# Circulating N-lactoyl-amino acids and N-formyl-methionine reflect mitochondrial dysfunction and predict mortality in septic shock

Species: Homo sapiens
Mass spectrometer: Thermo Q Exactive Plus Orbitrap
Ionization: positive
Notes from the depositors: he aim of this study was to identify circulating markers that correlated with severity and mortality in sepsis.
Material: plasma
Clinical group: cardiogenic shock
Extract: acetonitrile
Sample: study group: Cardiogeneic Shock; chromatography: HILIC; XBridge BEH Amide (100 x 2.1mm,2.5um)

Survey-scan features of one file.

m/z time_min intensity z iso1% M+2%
189.019 4.82 1.5e5 - - -
322.176 4.82 1.3e5 - - -
256.129 4.82 1.1e5 - - -
360.131 4.82 1.1e5 - - -
150.055 4.82 9.9e4 - - -
663.298 4.82 9.8e4 - - -
194.044 4.82 9.4e4 - - -
257.053 4.82 9.3e4 - - -
194.102 4.82 7.8e4 - - -
153.066 4.82 7.6e4 - - -
765.332 4.82 7.4e4 - - -
305.149 4.82 6.6e4 - - -
168.044 4.82 6.6e4 - - -
115.050 4.82 6.1e4 - - -
303.170 4.82 6.0e4 - - -
372.066 4.83 1.0e6 - - -
122.081 4.83 8.0e5 - - -
337.175 4.83 7.1e5 1 15 -
213.084 4.83 7.0e5 1 10 -
191.102 4.83 4.9e5 - - -
442.196 4.83 4.6e5 1 26 -
174.112 4.83 3.1e5 - - -
276.180 4.83 2.6e5 - - -
187.107 4.83 2.4e5 - - -
486.186 4.83 2.2e5 - - -
196.108 4.83 2.1e5 - - -
90.091 4.83 1.7e5 - - -
288.123 4.83 1.7e5 - - -
144.009 4.83 1.3e5 - - -
477.212 4.83 1.3e5 - - -
242.113 4.83 1.2e5 - - -
167.037 4.83 1.1e5 - - -
337.109 4.83 9.6e4 - - -
430.161 4.83 9.1e4 - - -
160.037 4.83 8.3e4 - - -
383.057 4.83 7.4e4 - - -
435.251 4.83 7.1e4 - - -
103.087 4.83 6.4e4 - - -
291.120 4.83 6.3e4 - - -
381.187 4.83 6.2e4 - - -
129.066 4.85 1.2e6 1 6 -
175.071 4.85 8.2e5 - - -
180.088 4.85 5.3e5 - - -
201.984 4.85 5.2e5 - - -
110.060 4.85 3.3e5 - - -
374.253 4.85 2.2e5 - - -
306.181 4.85 2.0e5 - - -
134.081 4.85 1.2e5 - - -
223.965 4.85 1.0e5 - - -
228.084 4.85 9.9e4 - - -
219.084 4.85 9.6e4 - - -
319.062 4.85 9.6e4 - - -
229.058 4.85 8.6e4 - - -
332.188 4.85 8.0e4 - - -
99.044 4.85 7.5e4 - - -
119.016 4.87 1.2e6 - - -
155.081 4.87 8.7e5 - - -
188.103 4.87 8.4e5 1 6 -
475.191 4.87 6.2e5 - - -
74.024 4.87 5.9e5 - - -
86.060 4.87 5.1e5 - - -
485.162 4.87 4.6e5 1 27 -
497.080 4.87 3.6e5 - - -
244.061 4.87 3.3e5 - - -
194.117 4.87 3.1e5 - - -
190.107 4.87 2.9e5 - - -
136.043 4.87 2.7e5 - - -
217.118 4.87 2.4e5 - - -
280.132 4.87 1.8e5 - - -
118.129 4.87 1.5e5 - - -
172.096 4.87 1.5e5 - - -
295.151 4.87 1.4e5 - - -
263.142 4.87 1.3e5 - - -
162.050 4.87 1.0e5 - - -
307.095 4.87 9.1e4 - - -
758.567 4.87 6.5e4 - - -
121.012 4.87 6.3e4 - - -
124.087 4.89 7.6e5 - - -
104.082 4.89 7.0e5 - - -
158.081 4.89 6.9e5 - - -
243.101 4.89 6.1e5 - - -
130.050 4.89 4.9e5 - - -
318.181 4.89 2.8e5 1 28 -
234.085 4.89 2.7e5 - - -
170.092 4.89 2.6e5 - - -
641.317 4.89 2.6e5 1 38 -
213.100 4.89 2.5e5 - - -
115.061 4.89 2.4e5 - - -
98.035 4.89 2.3e5 - - -
453.117 4.89 2.3e5 - - -
373.160 4.89 2.1e5 - - -
228.098 4.89 2.1e5 - - -
315.127 4.89 1.6e5 - - -
140.071 4.89 1.5e5 - - -
166.097 4.89 1.3e5 - - -
194.092 4.89 1.2e5 - - -
137.027 4.89 1.2e5 - - -
118.072 4.89 1.2e5 - - -
176.092 4.89 1.1e5 - - -
245.074 4.89 1.1e5 - - -
